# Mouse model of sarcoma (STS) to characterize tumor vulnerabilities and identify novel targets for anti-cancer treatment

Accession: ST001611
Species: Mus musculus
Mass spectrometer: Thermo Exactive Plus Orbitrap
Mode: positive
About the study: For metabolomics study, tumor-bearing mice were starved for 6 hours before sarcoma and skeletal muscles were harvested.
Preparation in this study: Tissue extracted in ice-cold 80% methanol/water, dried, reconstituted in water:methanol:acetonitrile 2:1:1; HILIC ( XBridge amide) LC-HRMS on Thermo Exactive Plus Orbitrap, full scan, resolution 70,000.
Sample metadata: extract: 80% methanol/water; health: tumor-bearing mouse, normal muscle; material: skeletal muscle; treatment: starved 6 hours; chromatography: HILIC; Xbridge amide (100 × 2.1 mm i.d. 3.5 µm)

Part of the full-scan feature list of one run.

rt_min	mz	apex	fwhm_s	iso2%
3.38	340.358	1.6e5	25	-
3.38	312.217	5.2e4	11	-
3.40	854.569	2.3e5	25	-
3.40	384.275	2.0e5	9	-
3.40	838.538	1.2e5	19	-
3.40	437.411	1.1e5	27	-
3.40	675.544	7.2e4	23	-
3.40	400.390	2.5e4	15	-
3.40	717.554	2.4e4	16	-
3.40	177.019	1.9e4	13	-
3.40	161.041	1.9e4	21	-
3.40	87.055	1.8e4	45	-
3.42	404.222	1.9e5	26	-
3.42	762.507	1.7e5	28	-
3.42	512.335	4.6e4	9	-
3.42	159.008	2.2e4	19	-
3.42	89.071	1.9e4	32	-
3.44	92.396	2.8e4	8	-
3.44	184.108	2.3e4	19	-
3.49	89.394	1.7e5	25	-
3.49	92.285	1.2e5	8	-
3.49	150.059	9.2e4	19	-
3.49	89.393	4.7e4	23	-
3.51	701.559	3.6e5	25	-
3.51	86.060	1.6e5	31	-
3.51	89.506	6.2e4	20	-
3.51	132.102	5.8e4	34	-
3.51	463.426	4.0e4	25	-
3.51	880.585	3.6e4	29	-
3.51	99.055	3.2e4	24	-
3.51	804.616	2.0e4	23	-
3.51	158.013	1.9e4	14	-
3.51	90.037	1.8e4	33	-
3.53	231.170	1.3e5	10	-
3.53	86.727	6.1e4	10	-
3.53	244.166	3.8e4	17	-
3.55	149.024	2.5e5	250	-
3.55	161.092	5.8e4	15	-
3.55	200.092	4.2e4	24	-
3.55	97.040	4.2e4	104	-
3.55	853.555	4.0e4	24	-
3.55	81.045	3.8e4	19	-
3.55	172.097	3.3e4	34	-
3.55	729.527	3.1e4	34	-
3.55	433.331	2.8e4	29	-
3.55	210.061	2.7e4	23	-
3.55	678.507	2.7e4	23	-
3.55	165.051	2.5e4	15	-
3.55	128.071	2.4e4	23	-
3.55	220.103	2.2e4	14	-
3.55	169.061	1.9e4	36	-
3.55	124.024	1.8e4	10	-
3.55	382.259	1.8e4	6	-
3.57	416.373	3.2e4	56	-
3.57	146.081	2.2e4	18	-
3.57	201.052	2.0e4	14	-
3.57	167.093	1.8e4	17	-
3.57	810.505	1.8e4	23	-
3.59	202.108	3.6e5	11	-
3.59	159.113	3.0e5	17	-
3.59	184.097	1.5e5	11	-
3.59	330.060	1.1e5	15	-
3.59	155.011	7.1e4	11	-
3.59	144.066	7.0e4	15	-
3.59	84.044	6.8e4	30	-
3.59	253.128	3.7e4	10	-
3.59	311.128	3.6e4	10	-
3.59	134.027	2.9e4	36	-
3.59	314.181	2.1e4	17	-
3.59	274.092	2.1e4	29	-
3.59	187.058	1.8e4	6	-
3.61	130.050	2.5e5	15	-
3.61	233.150	1.5e5	15	-
3.61	100.076	1.4e5	18	-
3.61	213.016	1.0e5	17	-
3.61	90.055	9.1e4	17	-
3.61	253.119	8.9e4	13	-
3.61	192.050	8.6e4	13	-
3.61	121.040	8.6e4	13	-
3.61	231.080	8.0e4	17	-
3.61	223.108	6.8e4	11	-
3.61	153.999	6.7e4	11	-
3.61	219.098	6.6e4	18	-
3.61	189.087	6.4e4	15	-
3.61	164.995	5.7e4	11	-
3.61	206.102	5.5e4	15	-
3.61	181.064	4.7e4	9	-
3.61	162.076	4.7e4	13	-
3.61	217.119	4.7e4	15	-
3.61	280.129	4.6e4	14	-
3.61	217.155	4.6e4	11	-
3.61	199.037	4.4e4	18	-
3.61	209.102	3.8e4	8	-
3.61	225.091	3.7e4	13	-
3.61	249.029	3.7e4	15	-
3.61	114.055	3.6e4	17	-
3.61	88.022	3.6e4	39	-
3.61	289.049	3.4e4	18	-
3.61	292.035	3.3e4	14	-
3.61	362.086	2.9e4	15	-
3.61	267.134	2.7e4	11	-
3.61	148.061	2.7e4	10	-
3.61	226.144	2.5e4	18	-
3.61	174.040	2.4e4	11	-
3.61	93.045	2.4e4	13	-
3.61	293.044	2.3e4	18	-
3.61	224.103	2.3e4	13	-
3.61	95.013	2.1e4	14	-
3.61	166.087	2.1e4	19	-
3.61	120.066	2.0e4	5	-
3.61	249.127	1.9e4	9	-
3.61	201.088	1.9e4	25	-
3.61	231.098	1.8e4	18	-
3.61	153.041	1.8e4	15	-
3.61	140.048	1.8e4	5	-
3.61	172.133	1.8e4	22	-
3.61	106.050	1.8e4	8	-
3.64	203.139	1.7e5	15	-
3.64	133.061	9.7e4	15	-
3.64	115.050	8.4e4	18	-
3.64	132.077	7.0e4	65	-
3.64	120.081	3.9e4	30	-
3.64	177.040	3.4e4	14	-
3.64	293.080	3.0e4	20	-
3.64	263.139	2.7e4	15	-
3.64	242.087	2.5e4	64	-
3.64	129.066	2.3e4	37	-
3.64	351.056	2.0e4	11	-
3.64	217.108	2.0e4	61	-
3.64	215.139	1.8e4	13	-
3.64	166.098	1.8e4	54	-
3.66	111.055	2.6e5	104	-
3.66	360.275	2.1e5	10	-
3.66	227.070	8.7e4	15	-
3.66	206.048	7.3e4	22	-
3.66	89.618	6.8e4	5	-
3.66	86.839	4.5e4	6	-
3.66	697.365	2.9e4	35	-
3.66	294.145	2.6e4	17	-
3.66	237.124	2.1e4	14	-
3.66	295.096	2.0e4	21	-
3.66	298.202	1.9e4	10	-
3.66	87.724	1.8e4	24	-
3.68	92.285	2.7e5	17	-
3.68	704.524	1.1e5	24	-
3.68	92.396	1.1e5	18	-
3.68	728.523	7.5e4	33	-
3.68	852.551	6.9e4	24	-
3.68	742.539	4.2e4	30	-
3.68	738.507	3.8e4	37	-
3.68	608.466	3.7e4	22	-
3.68	87.613	3.7e4	23	-
3.68	221.111	3.6e4	10	-
3.68	230.043	3.0e4	22	-
3.68	92.508	1.8e4	17	-
3.70	689.559	1.6e5	21	14
3.70	97.029	9.8e4	19	-
3.70	358.259	9.2e4	11	-
3.70	405.524	4.1e4	39	-
3.70	251.126	4.0e4	60	-
3.70	830.635	3.0e4	17	-
3.70	540.698	2.9e4	31	-
3.70	780.629	2.8e4	39	-
3.70	761.589	2.2e4	27	-
3.72	302.197	1.9e5	19	-
3.72	429.240	1.0e5	65	-
3.72	540.030	5.4e4	36	-
3.72	89.730	4.1e4	9	-
3.72	473.252	4.0e4	92	-
3.72	351.100	3.7e4	57	-
3.72	669.334	3.0e4	46	-
3.72	868.526	2.4e4	19	-
3.72	301.178	2.2e4	33	-
3.72	194.135	2.2e4	39	-
3.74	84.061	4.3e4	8	-
3.74	413.266	4.2e4	43	-
3.74	113.071	3.3e4	28	-
3.74	95.060	2.3e4	30	-
3.74	317.115	1.8e4	54	-
3.76	137.046	4.4e5	5	-
3.76	384.290	1.5e5	8	-
3.76	339.232	7.0e4	9	-
3.76	202.155	3.1e4	23	-
3.76	100.039	2.0e4	25	-
3.76	101.041	1.9e4	12	-
3.78	78.174	4.3e4	8	-
3.78	303.200	3.7e4	17	-
3.80	219.134	1.5e5	19	-
3.80	210.115	4.5e4	13	-
3.80	193.088	2.9e4	14	-
3.83	154.098	1.0e5	22	-
3.83	212.103	5.2e4	17	-
3.83	189.058	1.9e4	42	-
3.85	78.174	1.3e5	7	-
3.85	84.061	1.2e5	7	-
3.85	216.196	7.1e4	14	-
3.85	154.061	6.6e4	17	-
3.85	152.047	4.8e4	103	-
3.85	84.172	4.3e4	8	-
3.85	78.286	4.2e4	5	-
